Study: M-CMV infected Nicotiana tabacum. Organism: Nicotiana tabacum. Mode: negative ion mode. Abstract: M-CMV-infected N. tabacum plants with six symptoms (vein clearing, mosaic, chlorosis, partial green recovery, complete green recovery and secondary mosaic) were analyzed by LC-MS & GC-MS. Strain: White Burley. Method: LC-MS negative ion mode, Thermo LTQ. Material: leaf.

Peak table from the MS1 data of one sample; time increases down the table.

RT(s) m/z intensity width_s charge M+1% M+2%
124 407.2 1.3e3 4 1 41 -
124 453.9 1.1e3 3 - - -
124 317.8 6.5e2 3 - - -
124 300.3 6.1e2 5 - - -
124 286.3 5.7e2 5 - - -
124 456.1 5.2e2 2 - - -
124 448.6 5.1e2 4 - - -
125 449.2 2.2e3 3 1 19 -
125 156.1 1.2e3 2 - - -
125 403.2 9.9e2 2 - - -
125 499.2 8.6e2 2 - - -
125 223.9 7.6e2 3 - - -
125 86.4 8.6e2 4 - - -
126 411.1 7.5e2 5 1 41 -
126 526.3 4.7e2 2 1 39 -
126 506.4 6.6e2 3 - - -
127 182.0 2.7e3 3 - - -
127 543.9 2.6e3 2 1 33 -
127 289.3 1.7e3 2 - - -
127 250.8 1.7e3 12 - - -
127 337.2 1.5e3 2 1 29 -
127 648.3 1.2e3 4 - - -
127 359.1 7.3e2 4 - - -
127 236.1 7.1e2 4 - - -
127 688.1 5.3e2 3 - - -
127 693.2 5.1e2 3 - - -
127 339.1 4.8e2 4 - - -
128 88.3 3.7e3 9 - - -
128 460.0 1.2e3 2 - - -
128 280.5 6.1e2 4 - - -
128 471.0 5.8e2 3 - - -
129 401.2 1.0e3 3 1 31 -
129 595.4 7.8e2 1 1 44 -
129 259.2 7.2e2 3 - - -
129 330.1 5.2e2 3 - - -
129 188.1 3.0e3 2 - - -
129 349.3 9.1e2 3 - - -
129 911.4 7.3e2 3 - - -
129 272.2 6.5e2 3 - - -
130 529.3 4.2e3 3 1 27 8
130 331.1 2.7e3 2 1 18 -
130 231.1 2.5e3 4 - - -
130 132.1 2.1e3 52 - - -
130 321.7 1.7e3 2 - - -
130 307.2 1.7e3 3 - - -
130 895.5 1.4e3 4 1 78 24
130 313.2 1.1e3 2 - - -
130 872.9 1.0e3 1 1 31 -
130 395.2 8.6e2 4 - - -
130 517.1 7.6e2 3 1 53 -
130 447.2 7.2e2 3 - - -
130 497.3 6.9e2 3 - - -
130 383.3 6.9e2 4 - - -
130 670.4 6.9e2 4 - - -
130 501.3 5.3e2 2 1 29 -
130 880.6 5.2e2 2 - - -
130 686.2 4.8e2 5 - - -
130 292.1 4.0e3 2 1 32 -
130 244.2 2.9e3 2 - - -
130 625.1 2.3e3 2 - - -
130 201.2 2.3e3 3 - - -
130 647.4 2.2e3 3 - - -
130 246.2 2.2e3 2 - - -
130 859.3 2.1e3 2 1 66 11
130 191.1 2.0e3 3 - - -
130 271.1 1.8e3 3 - - -
130 248.2 1.7e3 3 - - -
130 230.1 1.7e3 4 - - -
130 258.2 1.6e3 2 - - -
130 321.2 1.5e3 3 - - -
130 624.3 1.4e3 2 - - -
130 302.1 1.3e3 2 - - -
130 623.3 1.2e3 2 - - -
130 381.5 1.1e3 2 - - -
130 858.3 9.7e2 2 - - -
130 622.4 8.5e2 1 - - -
130 472.2 8.2e2 3 1 37 -
130 266.1 6.7e2 3 - - -
130 516.7 6.6e2 3 1 43 -
130 224.1 6.6e2 3 - - -
130 303.3 6.4e2 6 - - -
130 393.4 6.1e2 2 - - -
130 668.4 5.7e2 2 - - -
130 689.0 5.5e2 2 - - -
130 768.2 5.1e2 4 - - -
130 477.2 5.0e2 5 - - -
130 563.2 5.0e2 2 - - -
130 286.2 4.8e2 4 - - -
130 525.4 4.6e2 2 - - -
131 454.1 2.7e3 2 - - -
131 307.9 2.2e3 3 1 31 18
131 222.2 2.0e3 3 - - -
131 894.6 1.3e3 2 - - -
131 264.1 1.2e3 4 - - -
131 278.2 1.1e3 4 - - -
131 446.3 8.7e2 2 - - -
131 662.3 8.5e2 2 - - -
131 621.4 8.1e2 3 - - -
131 323.1 7.4e2 3 - - -
131 437.4 6.3e2 4 - - -
131 324.2 6.2e2 6 - - -
131 240.1 5.5e2 3 - - -
131 540.3 5.5e2 4 - - -
131 371.2 5.4e2 7 - - -
131 478.4 5.3e2 5 - - -
131 544.3 5.1e2 2 - - -
131 276.1 4.7e2 4 - - -
131 252.1 7.1e2 3 - - -
131 110.1 7.0e2 3 - - -
131 410.1 6.7e2 2 - - -
131 403.1 6.6e2 4 - - -
131 412.2 6.3e2 3 - - -
131 409.2 6.2e2 4 - - -
131 509.2 6.1e2 4 - - -
131 396.4 5.2e2 2 - - -
131 450.1 5.0e2 4 - - -
131 306.2 4.9e2 5 - - -
131 434.3 4.8e2 5 - - -
132 193.0 2.6e3 4 - - -
132 249.1 1.3e3 3 - - -
132 451.2 1.1e3 4 1 35 -
132 251.1 1.0e3 2 - - -
132 202.3 8.1e2 3 - - -
132 335.1 8.0e2 2 - - -
132 295.1 6.6e2 2 - - -
132 314.1 6.3e2 2 - - -
132 336.2 4.6e2 6 - - -
132 386.2 1.3e3 2 - - -
132 178.3 1.1e3 5 - - -
132 450.5 5.5e2 6 - - -
132 485.3 5.1e2 3 - - -
132 373.1 4.6e2 11 - - -
133 289.0 3.8e3 2 1 16 -
133 245.1 3.4e3 3 - - -
133 423.1 2.4e3 2 1 28 22
133 612.0 1.3e3 3 - - -
133 486.1 6.3e2 2 - - -
133 688.3 5.8e2 2 1 41 -
133 546.8 6.7e2 3 - - -
134 357.2 6.5e2 5 - - -
134 247.1 2.1e3 2 - - -
134 180.0 1.7e3 3 - - -
134 411.2 8.3e2 4 - - -
135 159.0 3.9e3 3 - - -
135 449.3 4.9e2 5 - - -
135 457.9 4.5e2 3 - - -
135 192.9 3.0e3 37 1 17 -
135 289.0 2.2e3 3 - - -
136 417.2 1.9e3 2 1 39 -
136 389.3 9.2e2 5 - - -
136 361.1 7.9e2 4 - - -
136 263.1 7.1e2 2 - - -
136 513.2 5.4e2 5 - - -
136 238.0 5.2e2 9 - - -
136 267.9 2.4e3 2 - - -
136 250.7 2.3e3 8 - - -
136 222.6 2.0e3 4 - - -
136 144.2 1.4e3 25 - - -
136 220.4 1.1e3 11 - - -
137 270.2 1.3e3 3 - - -
137 461.2 9.8e2 2 - - -
137 315.1 9.8e2 4 1 32 -
137 206.2 9.7e2 5 - - -
137 363.2 7.7e2 3 - - -
137 414.1 3.5e3 2 - - -
137 407.2 1.8e3 2 - - -
137 415.2 1.7e3 3 1 41 -
137 350.3 1.6e3 3 - - -
137 404.2 1.6e3 2 - - -
137 390.2 1.4e3 2 1 40 -
137 432.2 1.0e3 2 - - -
137 406.1 9.4e2 3 - - -
137 410.1 7.8e2 2 - - -
137 317.4 7.4e2 22 - - -
137 277.2 5.9e2 12 - - -
138 431.1 2.1e3 3 - - -
138 336.3 1.2e3 3 - - -
138 160.2 7.7e2 22 - - -
138 421.1 7.5e2 4 - - -
138 430.1 7.4e2 5 - - -
138 388.2 7.2e2 3 - - -
138 467.7 7.1e2 4 - - -
138 218.1 6.1e2 3 - - -
138 385.1 1.9e3 2 - - -
138 591.9 1.3e3 2 1 46 -
138 321.2 1.2e3 3 - - -
138 300.6 5.1e2 9 - - -
138 330.2 4.9e2 6 - - -
138 347.2 4.6e2 20 - - -
139 343.1 6.2e2 6 - - -
139 455.2 5.4e2 4 - - -
139 393.2 1.7e3 3 1 25 -
140 491.4 5.9e2 2 - - -
140 447.3 5.4e2 4 - - -
140 359.1 1.2e3 3 - - -
140 539.2 5.5e2 4 - - -
140 629.2 5.2e2 2 - - -
140 460.1 5.0e2 4 - - -
140 540.3 4.9e2 2 1 45 -
141 265.1 2.3e3 3 - - -
141 417.3 1.9e3 2 1 25 -
141 250.4 1.8e3 10 - - -
141 784.2 1.2e3 3 1 42 18
141 462.2 8.7e2 3 - - -
141 375.0 7.2e2 3 - - -
141 400.2 7.1e2 3 - - -
141 439.2 5.2e2 4 - - -
141 349.2 1.8e3 2 - - -
141 605.1 8.2e2 3 1 50 -
141 258.4 4.7e2 4 - - -
142 236.7 2.6e3 45 - - -
142 551.3 7.5e2 3 1 39 -
142 485.2 5.8e2 3 1 49 -
142 450.1 2.0e3 3 - - -
142 589.2 1.4e3 2 1 50 -
142 564.1 1.2e3 2 1 47 -
142 548.1 9.6e2 3 1 41 -
142 86.3 8.7e2 6 - - -
142 458.4 6.9e2 5 - - -
142 310.2 5.5e2 4 - - -
142 558.5 5.5e2 4 - - -
142 408.3 5.1e2 7 - - -
143 413.3 5.8e2 4 - - -
143 356.2 1.7e3 2 - - -
143 471.2 1.5e3 3 1 33 -
143 419.3 1.4e3 3 - - -
143 407.2 9.8e2 2 - - -
143 392.1 9.2e2 3 - - -
144 431.2 3.9e3 2 1 21 -
144 404.1 2.3e3 2 1 44 -
144 390.0 1.9e3 2 1 30 -
144 406.2 1.4e3 3 - - -
144 220.9 1.1e3 30 - - -
144 396.1 9.4e2 2 - - -
144 467.8 8.6e2 3 - - -
144 372.3 6.3e2 3 - - -
144 446.2 5.8e2 9 - - -
144 397.2 5.3e2 4 - - -
144 463.2 4.8e2 4 - - -
144 386.1 2.3e3 2 - - -
144 430.8 2.2e3 2 - - -
144 323.1 1.8e3 2 - - -
144 367.2 1.2e3 4 - - -
144 371.2 8.0e2 4 - - -
144 597.3 4.9e2 3 - - -
144 737.5 4.7e2 4 - - -
145 359.1 1.4e3 3 1 30 -
145 362.2 1.1e3 2 - - -
145 345.1 1.0e3 2 1 27 -
145 333.2 8.5e2 2 - - -
145 363.2 7.4e2 5 - - -
145 322.3 5.8e2 3 - - -
145 667.3 4.8e2 3 - - -
145 335.2 4.7e2 6 - - -
145 266.2 5.6e2 3 - - -
145 383.2 5.2e2 5 - - -
146 325.0 5.7e2 11 - - -
147 250.8 1.6e3 10 - - -
147 486.2 1.5e3 3 1 46 22
147 436.1 1.3e3 4 - - -
147 433.2 1.0e3 3 - - -
147 387.2 6.6e2 5 - - -
147 445.1 5.3e2 7 - - -
147 819.0 2.0e3 2 1 43 -
147 435.7 1.4e3 3 - - -
147 239.0 1.3e3 3 - - -
147 297.2 9.1e2 6 - - -
147 409.0 8.6e2 2 - - -
147 399.2 7.4e2 2 - - -
148 250.2 1.1e3 6 - - -
148 344.2 8.5e2 3 - - -
148 238.2 8.2e2 2 - - -
148 334.2 7.1e2 3 - - -
148 537.2 5.6e2 3 - - -
148 361.1 2.2e3 3 - - -
148 538.3 4.9e2 4 - - -
149 514.9 2.7e3 2 1 37 -
149 222.4 1.9e3 3 - - -
149 533.2 8.7e2 2 1 34 -
149 221.2 7.2e2 4 - - -
149 327.1 6.2e2 8 - - -
149 375.2 5.8e2 6 - - -
150 323.2 1.1e3 3 - - -
150 416.4 1.0e3 4 - - -
150 414.0 7.0e2 2 - - -
150 275.1 5.0e2 4 - - -
150 406.6 5.0e2 5 - - -
150 417.3 2.4e3 2 1 38 -
150 430.3 1.0e3 4 - - -
150 373.1 6.9e2 4 - - -
150 314.8 5.9e2 9 - - -
150 466.1 5.4e2 4 - - -
150 429.3 4.7e2 5 - - -
151 206.2 1.2e3 9 - - -
151 220.3 8.8e2 9 - - -
151 493.2 6.9e2 3 - - -
151 450.4 5.3e2 4 - - -
151 521.1 2.8e3 2 1 39 -
151 190.4 1.0e3 3 - - -
151 236.1 5.8e2 10 - - -
152 191.1 2.7e3 3 - - -
152 356.2 1.7e3 2 - - -
152 319.6 5.9e2 30 - - -
152 465.1 5.6e2 3 - - -
152 711.6 5.4e2 4 - - -
152 391.0 5.3e2 9 - - -
152 505.2 4.6e2 4 - - -
153 344.2 8.6e2 3 - - -
153 567.3 4.8e2 3 - - -
153 250.5 1.9e3 6 - - -
153 86.2 5.4e2 5 - - -
154 367.2 2.4e3 2 - - -
154 368.1 2.0e3 2 1 30 -
154 397.1 1.7e3 2 - - -
154 433.1 1.1e3 3 - - -
154 434.1 6.3e2 4 - - -
154 125.1 4.1e3 3 - - -
154 365.2 2.0e3 2 1 20 -
154 361.2 1.1e3 4 - - -
154 357.2 1.1e3 3 1 33 -
155 261.1 7.9e2 4 - - -
155 389.0 5.1e2 5 - - -
155 499.3 1.2e3 4 1 25 -
155 178.2 8.6e2 10 - - -
155 296.9 7.3e2 5 - - -
155 713.2 4.8e2 3 - - -
156 228.3 1.1e3 3 - - -
156 291.2 5.2e2 4 - - -
156 479.3 4.6e2 4 - - -
157 403.2 1.2e3 3 - - -
157 419.3 8.0e2 3 1 38 -
157 272.4 6.6e2 6 - - -
157 331.2 5.5e2 2 - - -
157 553.3 5.6e2 3 - - -
158 429.3 8.3e2 3 1 46 -
158 264.9 6.5e2 4 - - -
158 475.3 5.3e2 3 - - -
158 371.1 4.2e3 2 1 22 -
158 277.0 5.4e2 3 - - -
158 263.1 5.3e2 6 - - -
158 518.3 4.7e2 4 - - -
159 342.2 4.3e3 2 1 15 -
159 191.1 1.9e3 6 - - -
159 351.1 8.2e2 3 - - -
159 299.0 5.5e2 4 - - -
159 188.1 5.0e2 19 - - -
159 252.0 4.9e2 4 - - -
159 464.3 4.6e2 3 - - -
159 523.3 2.5e3 2 - - -
159 269.1 1.9e3 3 - - -
159 311.0 1.2e3 3 1 34 -
159 512.1 9.1e2 4 - - -
159 264.2 7.0e2 6 - - -
159 463.4 6.4e2 3 - - -
160 250.2 1.4e3 5 - - -
160 350.1 8.9e2 2 - - -
160 435.3 8.2e2 2 - - -
160 335.2 5.9e2 7 - - -
161 365.1 2.4e3 3 1 25 -
161 481.3 9.9e2 3 1 51 -
161 377.1 5.3e2 4 - - -
161 467.2 3.3e3 2 1 25 -
161 127.0 2.7e3 23 - - -
161 341.1 1.0e3 3 - - -
161 753.5 5.7e2 4 - - -
161 563.2 5.7e2 2 - - -
161 332.3 4.5e2 2 - - -
162 431.2 1.5e3 2 1 43 -
162 465.2 1.3e3 3 - - -
162 407.1 9.8e2 3 1 42 -
162 417.2 9.4e2 4 - - -
162 359.1 6.3e2 5 - - -
162 357.2 6.2e2 5 - - -
162 418.2 5.1e2 7 - - -
163 235.1 2.4e3 2 - - -
163 192.3 9.8e2 8 - - -
163 619.2 9.6e2 3 - - -
163 555.2 5.0e2 4 - - -
163 421.7 4.9e2 8 - - -
163 415.1 1.9e3 3 1 31 -
163 178.4 1.5e3 5 - - -
163 305.0 1.4e3 2 - - -
163 222.3 1.3e3 5 - - -
163 271.2 9.5e2 3 - - -
163 350.7 7.3e2 3 - - -
163 461.4 5.1e2 5 - - -
164 345.2 1.1e3 3 - - -
164 475.3 9.3e2 3 1 36 -
164 250.1 9.0e2 3 - - -
164 495.3 5.8e2 9 1 48 -
164 458.3 5.7e2 4 - - -
164 346.2 4.8e2 3 - - -
165 417.4 1.1e3 6 - - -
165 451.2 7.2e2 3 1 46 -
165 855.4 5.2e2 3 1 42 -
165 175.1 4.0e3 3 - - -
165 367.2 3.0e3 4 1 19 -
165 450.2 1.3e3 2 - - -
165 389.2 1.0e3 3 - - -
165 471.2 8.2e2 4 - - -
